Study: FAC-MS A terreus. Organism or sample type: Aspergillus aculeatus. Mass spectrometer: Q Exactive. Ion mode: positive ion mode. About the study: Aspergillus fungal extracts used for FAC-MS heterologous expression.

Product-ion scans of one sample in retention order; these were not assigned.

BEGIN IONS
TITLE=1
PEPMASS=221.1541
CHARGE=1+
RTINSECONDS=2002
135.117 100
163.112 87
169.123 51
81.071 49
203.180 47
203.143 40
119.086 39
107.086 38
147.117 38
123.117 37
125.133 36
175.112 32
175.148 32
133.101 29
161.096 27
69.071 26
109.102 23
105.070 23
END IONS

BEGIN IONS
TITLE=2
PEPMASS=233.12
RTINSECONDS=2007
187.112 100
159.117 23
215.107 18
188.115 13
159.081 12
172.089 10
233.118 7
173.097 5
131.086 5
191.107 4
119.086 4
169.101 4
205.123 3
145.101 3
158.073 3
145.065 3
160.120 3
216.110 2
END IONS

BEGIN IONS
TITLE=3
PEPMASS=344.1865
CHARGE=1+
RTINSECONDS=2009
173.133 100
201.128 66
119.086 63
131.086 26
173.097 21
174.136 9
145.101 8
202.131 7
172.089 6
183.117 4
120.089 4
101.024 3
159.081 3
60.045 3
292.264 2
163.076 2
158.109 2
81.071 2
END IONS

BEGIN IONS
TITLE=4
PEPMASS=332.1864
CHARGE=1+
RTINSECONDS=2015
173.133 100
201.128 89
130.050 87
119.086 70
116.071 34
175.112 28
70.066 27
173.097 24
203.144 23
131.086 23
174.136 19
175.148 19
314.175 18
202.131 17
186.077 17
168.066 16
147.117 14
189.128 12
END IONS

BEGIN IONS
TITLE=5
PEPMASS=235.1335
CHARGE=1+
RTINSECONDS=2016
189.128 100
235.133 58
161.133 38
137.096 35
217.123 19
171.117 17
147.081 16
188.115 13
190.131 11
161.096 10
119.086 8
143.086 8
131.086 7
175.112 7
133.065 7
105.070 6
105.034 6
93.071 5
END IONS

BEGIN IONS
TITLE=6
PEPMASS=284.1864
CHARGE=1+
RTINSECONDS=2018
231.138 100
249.149 43
203.143 35
213.128 23
185.133 23
232.142 14
175.148 12
159.117 11
157.102 9
175.112 8
145.101 7
147.117 7
250.152 6
119.086 5
160.977 5
203.107 5
193.123 5
204.147 4
END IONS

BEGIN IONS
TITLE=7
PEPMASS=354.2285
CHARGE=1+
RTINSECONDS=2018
318.207 100
336.217 84
128.107 30
232.134 28
319.210 19
337.220 19
104.108 17
86.097 17
292.228 14
69.071 14
173.096 11
107.050 11
191.107 10
290.212 9
154.086 9
81.071 5
277.071 5
74.097 5
END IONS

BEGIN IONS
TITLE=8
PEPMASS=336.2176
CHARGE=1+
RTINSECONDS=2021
318.207 100
336.217 86
157.050 34
128.107 34
232.134 30
116.071 26
147.117 20
319.210 18
277.071 17
69.071 17
70.066 17
86.097 17
290.212 17
173.096 17
259.061 16
104.108 15
191.107 15
203.180 15
END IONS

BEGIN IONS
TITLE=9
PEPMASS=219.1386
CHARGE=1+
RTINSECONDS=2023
173.133 100
119.086 64
201.128 51
219.139 49
145.102 36
177.968 34
131.086 34
173.097 24
159.117 24
169.123 23
69.071 22
201.164 21
191.143 20
141.959 16
125.133 15
123.117 15
109.102 14
81.071 13
END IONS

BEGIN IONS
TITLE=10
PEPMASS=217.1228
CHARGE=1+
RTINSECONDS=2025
69.071 100
111.117 88
217.123 31
171.117 19
89.060 17
189.128 17
199.112 14
135.117 14
189.092 11
188.083 10
187.112 10
153.128 9
129.128 8
95.086 8
181.123 7
143.086 7
161.096 7
157.102 7
END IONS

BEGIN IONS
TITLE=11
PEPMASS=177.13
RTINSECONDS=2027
149.024 100
128.951 58
135.946 28
177.128 21
114.972 15
158.962 14
96.962 14
159.946 11
107.951 10
150.027 9
59.050 8
146.962 7
113.964 5
55.935 5
159.081 4
88.969 4
141.959 3
153.956 3
END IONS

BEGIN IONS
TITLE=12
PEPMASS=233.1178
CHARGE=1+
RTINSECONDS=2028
187.112 100
159.117 23
215.107 17
188.115 13
159.081 12
172.089 9
131.086 5
233.118 4
173.097 4
119.086 4
169.101 4
158.073 3
191.107 3
145.065 3
205.123 3
145.101 3
160.120 3
174.068 2
END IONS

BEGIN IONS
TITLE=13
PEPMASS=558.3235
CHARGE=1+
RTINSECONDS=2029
358.201 100
558.322 24
359.205 19
201.128 14
168.066 13
173.133 10
119.086 4
116.071 3
173.097 3
149.133 2
202.131 2
174.136 2
131.086 2
145.101 2
140.071 1
70.066 1
END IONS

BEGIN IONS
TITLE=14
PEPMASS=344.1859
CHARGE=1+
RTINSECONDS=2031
173.133 100
201.128 65
119.086 63
131.086 25
173.097 22
174.136 12
202.131 9
145.101 8
172.089 6
101.024 4
120.089 4
183.117 4
163.076 3
121.029 3
159.081 3
158.109 3
105.034 2
174.100 2
END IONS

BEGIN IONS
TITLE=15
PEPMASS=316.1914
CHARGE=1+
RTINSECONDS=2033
173.133 100
201.128 77
119.086 55
131.086 20
173.097 18
174.136 11
202.131 9
145.101 8
172.089 5
116.071 4
120.089 4
183.117 3
114.055 2
159.081 2
70.066 2
174.100 2
132.089 2
316.191 2
END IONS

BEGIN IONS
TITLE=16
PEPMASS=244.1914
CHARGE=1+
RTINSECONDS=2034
226.180 100
180.175 35
208.170 29
163.148 20
227.184 13
181.159 10
198.186 10
81.071 10
95.086 9
107.086 8
173.133 8
199.112 8
83.086 6
97.102 6
135.117 6
121.102 6
130.967 6
227.107 5
END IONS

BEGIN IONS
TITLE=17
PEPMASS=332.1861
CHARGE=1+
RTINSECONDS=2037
173.133 100
201.128 79
119.086 60
173.096 25
116.071 23
131.086 22
70.066 18
130.050 17
314.175 13
175.112 12
174.136 12
202.131 11
145.101 10
168.066 9
189.128 8
186.076 8
91.055 7
217.123 7
END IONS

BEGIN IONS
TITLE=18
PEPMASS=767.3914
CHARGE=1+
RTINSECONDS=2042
367.150 100
567.271 27
368.154 12
252.087 11
201.128 9
173.133 5
568.274 5
119.086 5
116.071 3
452.207 3
70.066 2
184.074 2
292.027 1
456.300 1
226.071 1
114.074 1
202.795 1
END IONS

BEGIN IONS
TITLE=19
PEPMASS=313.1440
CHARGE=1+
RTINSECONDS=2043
91.055 100
149.024 45
173.133 19
201.128 13
119.086 11
92.058 6
131.086 4
173.096 4
150.027 3
152.071 2
145.101 1
END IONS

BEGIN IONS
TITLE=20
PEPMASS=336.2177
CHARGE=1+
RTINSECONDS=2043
318.207 100
336.217 86
128.107 33
157.050 28
232.134 26
69.071 19
275.037 17
116.071 17
154.087 16
173.096 14
86.097 14
149.133 13
107.050 13
319.210 13
147.117 12
290.212 12
292.227 12
191.107 12
END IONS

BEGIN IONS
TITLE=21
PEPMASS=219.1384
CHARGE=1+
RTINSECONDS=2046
173.133 100
119.086 76
201.128 39
131.086 37
173.097 19
145.101 14
174.136 10
172.089 8
120.089 5
158.109 5
183.117 5
202.131 4
159.081 3
132.089 3
171.117 2
168.094 2
157.101 2
174.100 2
END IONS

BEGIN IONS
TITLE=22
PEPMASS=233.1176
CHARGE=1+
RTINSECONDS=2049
187.112 100
159.117 27
215.107 19
159.081 12
173.097 12
188.115 12
191.107 11
233.118 9
172.089 8
145.101 6
131.086 6
119.086 4
169.101 4
158.073 4
205.123 4
95.086 4
215.143 4
145.065 3
END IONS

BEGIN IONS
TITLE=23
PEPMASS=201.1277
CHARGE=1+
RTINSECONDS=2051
119.086 100
173.133 93
131.086 58
201.128 43
173.096 34
145.101 32
172.088 20
158.109 14
174.136 8
183.117 6
120.089 5
168.094 5
171.117 4
159.081 4
132.089 4
143.086 4
144.094 3
186.104 3
END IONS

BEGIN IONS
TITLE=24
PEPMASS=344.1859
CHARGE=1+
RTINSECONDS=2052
173.133 100
201.128 61
119.086 61
131.086 25
173.096 21
174.136 10
145.101 8
202.131 7
172.089 6
101.024 5
120.089 4
183.117 4
163.076 3
159.081 2
132.089 2
158.109 2
105.034 2
174.100 2
END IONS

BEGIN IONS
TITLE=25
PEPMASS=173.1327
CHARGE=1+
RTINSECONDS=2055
173.133 100
131.086 23
145.101 12
158.109 3
100.113 2
132.089 2
146.105 1
128.144 1
119.086 1
144.094 1
67.055 1
109.102 1
105.070 1
158.073 1
171.117 1
END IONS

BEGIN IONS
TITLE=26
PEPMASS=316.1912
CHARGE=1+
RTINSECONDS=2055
173.133 100
201.128 81
119.086 55
173.097 18
131.086 18
174.136 11
202.131 9
145.101 7
116.071 5
172.089 4
120.089 4
183.117 3
70.066 3
159.081 3
114.055 3
316.191 2
132.089 2
174.100 2
END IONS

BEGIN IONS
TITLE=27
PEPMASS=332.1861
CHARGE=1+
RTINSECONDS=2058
173.133 100
201.128 75
119.086 57
131.086 19
173.096 18
174.136 9
202.131 8
145.101 7
172.089 5
168.066 4
120.089 4
183.117 3
70.066 3
116.071 3
175.112 3
171.117 2
159.081 2
314.175 2
END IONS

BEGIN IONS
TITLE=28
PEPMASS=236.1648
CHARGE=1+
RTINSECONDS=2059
201.128 100
173.133 90
119.086 49
131.086 18
173.096 16
189.128 11
202.131 10
174.136 9
145.101 6
161.133 5
172.088 4
171.117 4
190.131 4
137.096 4
132.081 3
217.123 3
175.112 3
101.060 3
END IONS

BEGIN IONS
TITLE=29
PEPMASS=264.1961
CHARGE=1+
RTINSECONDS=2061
201.128 100
173.133 62
119.086 28
202.131 11
173.096 9
131.086 8
174.136 6
145.101 3
183.117 2
120.089 2
172.089 2
159.081 1
219.139 1
229.123 1
END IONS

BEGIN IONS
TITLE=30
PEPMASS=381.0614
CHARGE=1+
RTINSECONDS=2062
381.061 100
363.050 57
339.050 55
184.074 25
335.055 18
353.066 16
364.054 11
340.054 9
173.133 9
201.128 6
119.086 6
311.055 5
181.059 4
81.071 4
336.060 4
137.024 4
95.086 4
354.070 3
END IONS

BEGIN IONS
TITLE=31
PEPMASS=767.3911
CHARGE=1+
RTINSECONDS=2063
367.150 100
567.271 25
252.087 11
368.154 9
201.128 8
173.133 6
568.274 5
119.086 4
452.207 3
131.086 1
116.071 1
END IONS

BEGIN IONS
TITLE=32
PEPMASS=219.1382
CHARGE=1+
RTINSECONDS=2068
173.133 100
119.086 78
131.086 38
201.128 35
173.097 19
145.101 14
172.089 9
174.136 9
158.109 5
120.089 4
183.117 4
202.131 3
159.081 3
171.117 3
132.089 2
168.094 2
174.100 1
143.086 1
END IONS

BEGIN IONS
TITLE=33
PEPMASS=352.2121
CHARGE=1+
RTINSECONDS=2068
140.071 100
149.133 78
276.160 59
126.019 40
135.117 30
177.128 18
159.117 10
277.163 9
150.136 8
159.092 7
188.071 7
307.144 6
141.074 6
158.081 5
93.071 4
100.040 4
107.086 4
81.071 4
END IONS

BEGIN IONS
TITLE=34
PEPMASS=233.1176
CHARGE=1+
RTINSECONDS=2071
187.112 100
233.117 35
159.117 30
215.107 19
137.060 19
191.107 16
205.123 16
173.096 16
188.115 12
159.081 11
97.065 10
95.050 8
145.101 8
172.088 7
177.128 7
163.112 6
131.086 6
95.086 5
END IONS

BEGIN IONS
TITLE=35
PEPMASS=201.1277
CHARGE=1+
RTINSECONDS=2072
173.133 100
119.086 97
131.086 60
201.128 55
173.096 40
145.101 35
172.089 22
158.109 12
174.136 8
183.117 7
168.094 5
120.089 5
159.081 4
144.093 4
186.104 4
132.089 4
171.117 3
155.086 3
END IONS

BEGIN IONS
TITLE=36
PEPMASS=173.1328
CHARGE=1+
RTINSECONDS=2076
173.133 100
131.086 21
145.101 10
158.109 4
100.113 3
132.089 2
109.102 2
128.144 2
144.093 1
146.105 1
119.086 1
171.117 1
95.086 1
67.055 1
137.060 1
END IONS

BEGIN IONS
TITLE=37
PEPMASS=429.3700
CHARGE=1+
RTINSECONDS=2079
429.370 100
116.071 53
370.295 47
158.081 28
352.285 20
70.066 17
60.082 12
371.299 9
173.133 7
71.050 6
201.128 5
353.288 5
119.086 4
74.024 3
88.076 3
112.076 2
254.248 2
182.154 2
END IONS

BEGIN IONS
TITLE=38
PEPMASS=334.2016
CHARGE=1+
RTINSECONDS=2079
149.133 100
140.071 74
132.066 72
126.019 65
203.144 54
135.117 33
175.112 29
276.160 26
159.117 20
116.071 20
175.148 18
119.086 18
86.061 16
177.128 15
100.040 15
173.133 14
114.056 14
185.133 13
END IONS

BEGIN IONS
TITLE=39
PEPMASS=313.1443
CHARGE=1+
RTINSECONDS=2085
91.055 100
149.024 44
173.133 17
201.128 12
119.086 10
92.058 6
131.086 3
173.097 3
150.027 3
250.181 2
86.061 1
145.101 1
81.071 1
END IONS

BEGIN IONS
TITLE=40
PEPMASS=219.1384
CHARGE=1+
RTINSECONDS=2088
173.133 100
119.086 75
201.128 38
131.086 36
173.097 18
145.101 13
174.136 9
172.089 7
158.109 5
120.089 4
183.117 4
202.131 4
159.081 3
132.089 2
168.094 2
171.117 2
157.102 2
174.100 2
END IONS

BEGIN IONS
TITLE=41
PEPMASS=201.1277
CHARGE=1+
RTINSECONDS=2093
119.086 100
173.133 95
131.086 60
201.128 43
173.097 35
145.101 32
172.089 21
158.109 14
174.136 10
183.117 7
120.089 6
128.144 6
168.094 4
171.117 4
159.081 4
132.089 4
144.094 4
143.086 3
END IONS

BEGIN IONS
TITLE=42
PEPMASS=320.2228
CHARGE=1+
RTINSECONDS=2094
133.101 100
116.071 78
175.112 65
284.201 55
60.045 54
302.212 40
170.118 40
83.086 38
117.074 30
157.101 28
193.050 27
283.283 24
172.097 24
91.055 22
70.066 21
111.081 21
159.117 19
109.102 17
END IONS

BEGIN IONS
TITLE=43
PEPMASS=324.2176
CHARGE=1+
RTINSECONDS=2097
149.024 100
57.071 14
74.097 12
173.133 12
81.071 11
95.086 9
149.133 8
119.086 7
135.117 7
109.102 7
201.128 7
197.081 6
59.050 5
93.070 5
150.027 5
61.040 5
133.101 5
107.086 5
END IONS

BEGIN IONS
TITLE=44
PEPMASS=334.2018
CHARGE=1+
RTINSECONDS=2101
149.133 100
126.019 64
140.071 57
135.117 51
175.112 28
159.117 27
276.160 23
116.071 22
132.066 18
203.143 18
88.076 14
177.128 13
133.101 12
81.071 12
100.040 11
107.086 10
93.071 10
150.136 10
END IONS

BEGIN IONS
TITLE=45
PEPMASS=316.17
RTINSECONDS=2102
173.133 100
201.128 78
119.086 57
131.086 20
173.096 17
174.136 8
202.131 7
145.101 6
116.071 5
172.088 5
120.089 3
183.117 3
114.055 3
175.112 2
159.081 2
70.066 2
158.109 2
157.101 2
END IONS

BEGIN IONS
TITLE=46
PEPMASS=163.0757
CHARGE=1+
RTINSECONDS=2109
105.034 100
89.060 84
163.076 82
57.071 29
107.071 20
83.086 15
145.065 13
121.065 8
101.097 8
106.037 7
107.086 6
117.070 6
59.050 5
73.066 4
119.976 4
135.117 3
136.062 3
121.102 3
END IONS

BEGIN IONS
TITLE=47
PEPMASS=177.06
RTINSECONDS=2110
149.024 100
128.951 44
135.946 21
114.972 12
158.962 11
96.962 10
150.027 8
59.050 8
107.951 7
146.962 5
159.946 5
159.117 4
159.081 4
55.935 3
101.060 3
131.086 3
153.956 3
88.969 3
END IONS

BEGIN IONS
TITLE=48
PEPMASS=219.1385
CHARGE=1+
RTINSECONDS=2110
173.133 100
119.086 75
201.128 38
131.086 37
173.097 19
145.101 13
174.136 10
172.089 8
202.131 5
120.089 5
158.109 4
183.117 4
159.081 3
132.089 2
171.117 2
174.100 2
168.094 2
157.101 1
END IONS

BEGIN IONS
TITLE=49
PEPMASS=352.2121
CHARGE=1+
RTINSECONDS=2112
140.071 100
149.133 80
276.160 56
126.019 42
135.117 17
177.128 17
277.163 9
150.136 8
74.097 8
159.117 6
141.074 6
158.081 5
81.071 4
100.040 3
93.070 3
247.170 3
124.040 3
316.191 3
END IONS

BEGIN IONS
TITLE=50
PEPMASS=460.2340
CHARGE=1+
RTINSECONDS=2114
201.128 100
173.133 80
149.133 54
119.086 38
135.117 27
248.092 21
230.082 18
173.096 17
198.076 14
74.097 12
131.086 11
202.086 10
303.196 9
266.103 8
177.128 7
150.136 7
153.055 7
107.086 6
END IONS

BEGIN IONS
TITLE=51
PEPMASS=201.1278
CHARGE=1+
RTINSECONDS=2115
173.133 100
119.086 96
201.128 74
173.097 59
131.086 58
145.101 34
172.089 29
158.109 14
128.144 10
174.136 9
183.117 7
168.094 7
120.089 6
159.081 4
186.104 4
155.086 4
174.100 4
144.094 4
END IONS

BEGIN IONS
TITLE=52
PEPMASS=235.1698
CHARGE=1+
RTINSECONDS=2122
235.170 100
173.133 66
217.159 54
189.128 51
135.117 50
159.117 37
201.128 36
175.112 36
119.086 30
161.096 28
171.117 28
199.112 25
177.128 25
189.164 25
161.133 24
217.123 23
101.060 22
175.148 21
END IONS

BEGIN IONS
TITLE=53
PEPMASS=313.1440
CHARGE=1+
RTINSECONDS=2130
91.055 100
149.024 44
173.133 11
201.128 7
119.086 6
92.058 5
150.027 2
131.086 2
173.096 2
END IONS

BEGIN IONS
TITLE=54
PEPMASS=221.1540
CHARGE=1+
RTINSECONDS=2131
203.143 100
175.112 85
175.148 48
161.096 37
174.104 28
133.101 22
157.101 19
119.086 16
185.133 14
204.147 12
147.081 10
105.070 9
176.115 9
107.086 7
174.136 6
147.117 6
176.152 5
133.065 5
END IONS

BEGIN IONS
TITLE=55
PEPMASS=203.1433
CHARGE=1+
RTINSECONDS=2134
203.143 100
175.112 67
175.148 27
161.096 26
174.104 22
133.101 16
157.101 14
185.133 12
119.086 10
147.081 8
105.070 7
176.115 6
143.086 5
83.050 4
133.065 4
107.086 4
119.049 3
147.117 3
END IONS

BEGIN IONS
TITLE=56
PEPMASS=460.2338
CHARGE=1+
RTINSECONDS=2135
149.133 100
201.128 68
135.117 62
173.133 54
119.086 29
248.092 29
117.139 23
203.143 23
204.147 21
100.113 18
303.196 17
266.103 13
177.128 13
173.096 12
102.128 12
116.071 12
153.055 12
301.180 11
END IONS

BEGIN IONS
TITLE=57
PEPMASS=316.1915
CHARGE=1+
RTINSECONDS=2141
173.133 100
201.128 80
119.086 58
131.086 20
276.160 19
173.097 18
202.131 11
174.136 10
231.138 7
135.117 7
145.101 6
149.133 5
116.071 5
172.089 5
126.019 5
120.089 4
316.191 3
183.117 3
END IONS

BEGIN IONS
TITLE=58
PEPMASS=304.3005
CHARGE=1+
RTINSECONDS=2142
304.300 100
212.238 22
91.055 22
111.117 7
245.081 6
58.066 5
69.071 3
213.241 2
149.133 1
92.058 1
194.053 1
199.170 1
217.123 1
112.121 1
END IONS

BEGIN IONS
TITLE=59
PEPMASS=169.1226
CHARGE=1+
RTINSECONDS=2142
169.123 100
107.086 84
151.112 60
99.045 58
123.117 43
109.102 42
128.951 27
93.071 25
133.101 20
81.071 17
109.065 14
95.086 13
123.081 12
113.060 8
83.050 7
111.081 6
108.089 6
67.055 6
END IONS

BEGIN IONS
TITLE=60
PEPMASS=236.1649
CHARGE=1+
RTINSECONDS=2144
135.117 100
173.133 52
177.128 48
159.117 42
149.133 19
218.154 14
86.024 13
219.138 10
201.128 9
85.029 8
136.120 7
107.086 7
93.071 6
174.136 5
178.131 4
160.120 4
79.055 3
236.164 3
END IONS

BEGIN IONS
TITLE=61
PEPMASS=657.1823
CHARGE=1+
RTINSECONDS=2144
455.098 100
193.050 85
579.150 76
183.066 64
597.162 45
519.130 40
169.050 38
561.141 38
501.120 33
377.065 27
123.045 24
151.039 22
456.101 22
547.125 21
69.034 21
395.078 19
533.145 18
580.155 18
END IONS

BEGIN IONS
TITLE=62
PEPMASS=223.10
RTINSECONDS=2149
149.024 100
204.147 23
176.115 20
177.055 14
176.152 11
162.100 8
150.027 6
175.108 5
134.105 4
158.105 4
186.136 4
205.150 3
120.089 3
177.119 2
133.101 2
148.084 2
161.097 2
119.086 2
END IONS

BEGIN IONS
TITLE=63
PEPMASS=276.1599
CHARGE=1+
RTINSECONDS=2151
126.019 100
276.160 20
157.050 15
135.117 11
231.138 8
177.128 8
149.133 4
127.022 4
258.150 3
159.117 3
241.123 2
203.143 2
185.133 2
95.086 2
213.128 2
93.070 1
133.050 1
129.019 1
END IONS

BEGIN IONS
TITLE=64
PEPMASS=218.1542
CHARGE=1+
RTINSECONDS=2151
173.133 100
119.086 44
201.128 28
159.117 22
131.086 22
173.097 13
145.101 9
218.154 7
69.071 6
111.117 5
183.117 4
172.089 4
174.136 3
158.109 2
157.102 2
159.081 2
160.120 2
171.117 2
END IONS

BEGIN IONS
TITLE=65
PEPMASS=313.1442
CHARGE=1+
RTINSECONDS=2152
91.055 100
149.023 44
173.133 13
201.128 10
119.086 8
92.058 6
131.086 3
150.027 3
173.096 3
168.066 1
145.101 1
END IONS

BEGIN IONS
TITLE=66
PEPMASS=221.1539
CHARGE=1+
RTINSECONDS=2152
203.143 100
175.112 90
175.148 49
161.096 37
174.104 30
133.101 22
157.102 19
119.086 15
185.133 15
204.147 13
147.081 11
105.070 9
176.115 9
107.086 7
133.065 6
147.117 6
176.152 5
161.133 5
END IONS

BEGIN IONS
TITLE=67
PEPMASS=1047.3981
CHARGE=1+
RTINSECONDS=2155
223.072 100
259.093 87
241.082 59
391.223 45
373.212 37
195.077 23
316.191 23
151.087 12
597.163 6
392.226 6
561.139 6
579.151 6
166.050 5
224.075 5
260.096 4
130.050 4
209.092 4
197.092 4
END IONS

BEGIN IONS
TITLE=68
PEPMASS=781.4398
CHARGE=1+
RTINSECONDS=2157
223.072 100
259.093 96
241.082 57
391.223 48
373.213 33
316.191 26
195.077 14
151.087 7
392.227 6
260.096 5
166.050 5
72.082 5
135.117 4
224.076 4
209.092 4
76.040 4
374.216 4
298.180 4
END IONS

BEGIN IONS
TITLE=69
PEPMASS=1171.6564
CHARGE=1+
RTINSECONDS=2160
391.224 100
259.093 91
223.072 77
241.082 47
373.213 43
316.191 28
195.077 15
392.227 12
151.087 8
260.097 5
374.216 5
209.093 4
166.050 3
355.202 3
224.076 3
317.195 3
197.093 3
298.181 2
END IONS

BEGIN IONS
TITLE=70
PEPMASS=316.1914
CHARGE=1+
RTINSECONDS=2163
173.133 100
201.128 83
119.086 60
131.086 19
173.097 18
174.136 13
202.131 12
135.117 9
145.101 6
172.089 5
276.160 5
116.071 4
120.089 4
316.191 4
183.117 4
114.055 3
149.133 3
298.181 2
END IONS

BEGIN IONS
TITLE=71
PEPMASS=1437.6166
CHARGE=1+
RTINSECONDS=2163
391.223 100
259.093 93
223.072 85
241.082 51
373.212 44
316.191 29
195.077 23
151.087 14
392.227 13
374.216 6
260.096 6
561.140 5
639.172 5
597.160 4
579.152 4
166.050 4
224.075 4
242.086 3
END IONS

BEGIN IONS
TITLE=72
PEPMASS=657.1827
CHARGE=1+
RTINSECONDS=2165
455.098 100
193.050 84
183.066 76
579.151 59
501.119 57
519.130 54
561.140 51
169.050 47
597.161 37
391.223 36
377.066 36
151.039 27
123.044 23
547.125 22
457.401 20
456.102 19
179.034 17
565.135 16
END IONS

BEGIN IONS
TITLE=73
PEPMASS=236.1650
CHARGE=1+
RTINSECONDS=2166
135.117 100
173.133 51
177.128 47
159.117 42
149.133 20
86.024 16
218.154 14
201.128 11
219.138 10
85.029 8
136.120 7
107.086 6
93.070 6
174.136 5
236.164 4
178.131 4
160.120 4
102.055 3
END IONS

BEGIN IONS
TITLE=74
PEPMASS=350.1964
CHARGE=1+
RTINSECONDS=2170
135.117 100
276.160 85
126.019 61
149.133 44
201.128 31
229.123 22
231.138 12
177.128 12
246.149 11
175.112 10
74.097 9
93.071 9
138.055 9
183.117 8
136.120 8
59.050 8
107.086 7
159.117 7
END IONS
